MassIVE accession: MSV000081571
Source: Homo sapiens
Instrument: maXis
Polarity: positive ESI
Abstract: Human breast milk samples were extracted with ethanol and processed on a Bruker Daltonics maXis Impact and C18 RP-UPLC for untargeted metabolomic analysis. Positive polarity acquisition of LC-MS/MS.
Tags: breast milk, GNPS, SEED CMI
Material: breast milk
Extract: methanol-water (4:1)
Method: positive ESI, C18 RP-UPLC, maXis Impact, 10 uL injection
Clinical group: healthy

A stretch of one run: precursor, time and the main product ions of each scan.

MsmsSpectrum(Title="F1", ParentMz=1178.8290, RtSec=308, masses=[110.0699,120.0794,183.1498,198.1231,211.1463,226.1175,226.1525,309.1589,323.1747,341.1805,436.2534,437.2474,946.5427,965.4377], heights=[0.11,0.13,0.32,0.14,0.33,1.00,0.14,0.14,0.22,0.40,0.24,0.11,0.15,0.12])

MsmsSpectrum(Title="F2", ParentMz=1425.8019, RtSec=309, masses=[183.1508,211.1437,226.1182,226.1532,323.1689,327.1672,422.2388,436.2547,437.2593,511.2859,624.3729,640.3865,1059.6007,1190.4113], heights=[0.17,0.25,1.00,0.21,0.25,0.21,0.17,0.68,0.28,0.28,0.27,0.19,0.19,0.21])

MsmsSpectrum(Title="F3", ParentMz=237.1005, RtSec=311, masses=[96.9362,130.9861,139.0727,140.9876,143.0005,146.9960,147.0257,149.0150,177.0266,183.0657,201.0767,219.0893,220.0951,237.1005], heights=[0.03,0.04,0.03,0.03,0.04,0.05,0.03,0.04,0.04,0.12,0.14,0.35,0.07,1.00])

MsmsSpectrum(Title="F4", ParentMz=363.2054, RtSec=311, masses=[96.9308,97.0358,183.0682,201.0828,202.0813,219.0885,237.0999,237.1479,238.1050,251.0931,255.1135,283.0781,307.1440,346.1871], heights=[0.02,0.02,0.10,0.05,0.02,0.14,1.00,0.03,0.14,0.02,0.09,0.02,0.02,0.03])

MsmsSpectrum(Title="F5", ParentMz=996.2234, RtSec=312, masses=[183.1472,198.1215,211.1440,226.1195,268.1296,286.1382,323.1711,327.1662,354.1754,381.2104,399.2263,436.2557,511.2862,624.3732], heights=[0.59,0.19,0.38,1.00,0.43,0.32,0.33,0.21,0.29,0.35,0.23,0.29,0.21,0.30])

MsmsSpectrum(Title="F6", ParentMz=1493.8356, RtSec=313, masses=[183.1483,185.0948,226.1189,268.1330,286.1407,323.1705,381.2177,382.2207,399.2223,436.2587,437.2578,511.2916,624.3779,1060.6031], heights=[0.27,0.25,1.00,0.51,0.49,0.30,0.43,0.32,0.56,0.95,0.25,0.38,0.42,0.34])

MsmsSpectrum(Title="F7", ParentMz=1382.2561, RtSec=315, masses=[211.1432,226.1193,244.1682,268.1652,367.2354,410.2380,473.2362,566.3298,578.2988,1167.6029,1284.6930,1285.6976,1363.7239,1364.7314], heights=[0.34,0.56,0.40,0.63,0.32,0.46,0.37,0.56,0.55,0.45,0.44,0.33,1.00,0.63])

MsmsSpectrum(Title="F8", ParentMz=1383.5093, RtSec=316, masses=[169.0948,226.1192,268.1657,367.2355,410.2403,473.2365,480.3143,566.3321,578.2955,736.3625,1167.6125,1284.6989,1363.7275,1364.7314], heights=[0.37,0.42,0.46,0.55,0.54,0.39,0.40,0.61,0.43,0.53,0.46,0.34,1.00,0.61])

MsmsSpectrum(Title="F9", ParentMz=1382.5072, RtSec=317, masses=[244.1657,367.2296,410.2388,465.2127,473.2392,480.3177,566.3275,578.2996,736.3624,961.4844,1284.6996,1285.6968,1363.7238,1364.7313], heights=[0.47,0.31,0.35,0.40,0.36,0.39,0.36,0.50,0.30,0.31,0.48,0.32,1.00,0.43])

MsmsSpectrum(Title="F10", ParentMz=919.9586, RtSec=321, masses=[110.0698,183.1474,211.1442,226.1193,226.1566,233.1279,245.1307,252.1083,294.1827,323.1679,354.1759,453.2333,533.3103,753.4438], heights=[0.35,0.70,0.56,1.00,0.36,0.23,0.21,0.21,0.25,0.25,0.43,0.21,0.25,0.21])

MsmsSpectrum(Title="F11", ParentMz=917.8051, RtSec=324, masses=[183.1503,198.1238,211.1422,226.1196,226.1547,323.1682,339.2036,354.1762,453.2417,493.2726,550.2922,583.8447,606.3554,625.3771], heights=[0.32,0.21,0.54,1.00,0.17,0.39,0.16,0.20,0.19,0.16,0.16,0.21,0.16,0.30])

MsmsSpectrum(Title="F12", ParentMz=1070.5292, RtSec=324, masses=[136.0753,183.1487,211.1426,226.1187,245.1324,268.1662,309.1564,323.1725,354.1733,436.2587,453.2487,598.3094,624.3678,862.4786], heights=[0.26,0.79,0.27,1.00,0.22,0.27,0.20,0.36,0.27,0.27,0.23,0.31,0.27,0.44])

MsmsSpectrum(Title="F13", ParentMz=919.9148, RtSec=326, masses=[169.1313,183.1504,198.1239,211.1464,226.1185,227.1224,354.1762,410.2394,436.2513,444.2358,507.2237,572.3297,624.3703,640.3752], heights=[0.20,0.46,0.41,0.41,1.00,0.21,0.31,0.21,0.19,0.19,0.22,0.22,0.18,0.22])

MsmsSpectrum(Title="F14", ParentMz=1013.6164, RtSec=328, masses=[183.1489,198.1228,211.1440,226.1198,233.1296,323.1742,340.1584,354.1790,365.1955,436.2593,453.2513,460.2191,671.3873,730.4190], heights=[0.22,0.13,0.17,1.00,0.13,0.19,0.17,0.24,0.14,0.17,0.16,0.12,0.12,0.16])

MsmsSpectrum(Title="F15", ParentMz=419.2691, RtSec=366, masses=[211.1017,212.1047,229.1118,230.1143,247.1213,248.1257,249.1228,265.1325,266.1372,267.1361,283.1443,284.1426,401.2559,419.2660], heights=[0.13,0.02,0.22,0.04,0.66,0.08,0.01,1.00,0.11,0.02,0.12,0.02,0.03,0.04])

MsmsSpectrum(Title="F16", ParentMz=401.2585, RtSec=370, masses=[123.1175,147.9546,157.0189,211.1056,229.1095,245.1031,247.1219,249.1577,265.1311,266.1347,283.1421,284.1410,309.1704,327.1830], heights=[0.05,0.06,0.09,0.07,0.15,0.06,0.48,0.11,1.00,0.14,0.17,0.06,0.11,0.08])

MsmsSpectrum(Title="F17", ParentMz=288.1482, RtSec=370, masses=[107.0533,116.9866,126.9624,203.0005,211.0989,229.1153,238.8981,242.2433,247.1207,248.1259,265.1329,266.1321,270.1373,283.1442], heights=[0.07,0.14,0.07,0.08,0.22,0.28,0.07,0.07,0.56,0.10,1.00,0.18,0.07,0.19])

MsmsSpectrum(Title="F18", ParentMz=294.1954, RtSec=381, masses=[112.0272,112.9881,119.0008,131.0014,149.0120,167.0219,185.0355,223.0493,239.1300,240.1403,257.1444,258.1433,275.1537,276.1539], heights=[0.14,0.10,0.12,0.48,0.43,0.75,0.10,0.46,0.23,0.11,0.43,0.13,1.00,0.09])

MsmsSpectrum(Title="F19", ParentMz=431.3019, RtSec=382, masses=[112.0271,131.0015,149.0116,167.0227,183.1738,203.1108,223.0496,239.1317,257.1417,275.1534,293.1609,294.1927,331.1815,349.1891], heights=[0.52,0.25,0.39,0.33,0.11,0.28,1.00,0.13,0.22,0.57,0.15,0.15,0.49,0.46])

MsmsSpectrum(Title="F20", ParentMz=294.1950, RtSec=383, masses=[98.9740,121.0348,130.9987,145.0175,149.0120,152.0757,167.0220,223.0494,239.1301,257.1466,258.1505,275.1530,276.1546,277.1686], heights=[0.08,0.09,0.48,0.09,0.43,0.09,0.71,0.19,0.20,0.19,0.10,1.00,0.18,0.09])

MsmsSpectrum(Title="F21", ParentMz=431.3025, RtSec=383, masses=[112.0269,121.0341,130.9990,149.0103,167.0250,203.1123,223.0480,240.1012,240.1343,257.1365,275.1550,293.1636,331.1784,349.1980], heights=[0.49,0.18,0.22,0.17,0.10,0.14,1.00,0.09,0.08,0.13,0.43,0.27,0.18,0.27])

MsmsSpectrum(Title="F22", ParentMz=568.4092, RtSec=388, masses=[112.0291,183.1723,203.1122,212.1147,223.0484,257.2092,275.1519,293.1606,294.1947,294.6943,297.2033,298.2076,331.1822,349.1887], heights=[0.04,0.03,0.12,0.02,0.09,0.02,0.06,0.03,0.15,0.07,1.00,0.04,0.06,0.09])

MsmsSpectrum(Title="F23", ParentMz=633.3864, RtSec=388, masses=[257.1441,275.1530,276.1576,293.1617,294.1655,313.1681,331.1761,349.1896,359.1759,377.1883,378.1832,495.3420,513.3418,531.3563], heights=[0.16,1.00,0.18,0.48,0.09,0.37,0.37,0.09,0.25,0.24,0.07,0.08,0.14,0.08])

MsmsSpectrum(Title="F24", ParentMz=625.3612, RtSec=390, masses=[257.1446,275.1523,293.1664,331.1813,393.9722,413.9761,415.9716,475.9980,477.9872,540.0052,541.0077,558.0164,622.0287,623.0338], heights=[0.03,0.07,0.03,0.03,0.03,0.03,0.02,0.03,0.04,0.11,0.03,0.03,1.00,0.27])

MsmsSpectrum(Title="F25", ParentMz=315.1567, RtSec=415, masses=[105.0326,149.0647,151.0176,239.1318,245.1516,257.1425,269.0814,271.0998,275.1531,276.1570,291.1297,293.1656,294.1690,311.1708], heights=[0.14,0.09,0.07,0.23,0.07,0.34,0.09,0.09,1.00,0.13,0.09,0.62,0.09,0.08])

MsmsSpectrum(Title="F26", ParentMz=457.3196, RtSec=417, masses=[239.1329,240.1357,257.1427,258.1466,259.1529,275.1532,276.1556,277.1841,278.1891,293.1635,294.1678,311.1743,457.3180], heights=[0.12,0.03,0.20,0.04,0.01,1.00,0.12,0.06,0.01,0.45,0.04,0.05,0.01])

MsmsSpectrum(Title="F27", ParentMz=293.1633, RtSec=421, masses=[133.1020,135.0735,137.0263,163.0728,207.0601,207.0747,239.1349,240.1626,257.1428,263.2276,275.1531,276.1540,277.1568,293.1640], heights=[0.03,0.03,0.04,0.03,0.03,0.04,0.23,0.04,0.36,0.03,1.00,0.08,0.07,0.37])

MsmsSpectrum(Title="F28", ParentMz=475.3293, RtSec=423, masses=[148.0404,201.0442,239.1299,241.0077,257.1402,258.1506,275.1531,276.1557,277.1583,293.1630,294.1644,309.1387,311.1757,475.3351], heights=[0.02,0.03,0.14,0.03,0.32,0.04,1.00,0.08,0.04,0.44,0.05,0.02,0.09,0.03])

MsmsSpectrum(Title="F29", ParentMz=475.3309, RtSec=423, masses=[200.0454,239.1322,240.1389,257.1435,258.1469,275.1536,276.1605,293.1636,294.1706,295.1690,311.1707,433.2230,440.3500,457.3219], heights=[0.04,0.11,0.03,0.24,0.06,1.00,0.10,0.35,0.04,0.04,0.07,0.03,0.03,0.03])

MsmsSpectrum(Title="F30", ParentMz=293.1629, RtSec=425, masses=[133.9708,162.1261,175.1123,196.0951,201.0766,239.1278,240.1441,257.1400,258.1460,275.1537,275.1983,276.1569,277.1816,293.1624], heights=[0.05,0.05,0.05,0.05,0.05,0.20,0.06,0.31,0.05,1.00,0.06,0.12,0.07,0.44])
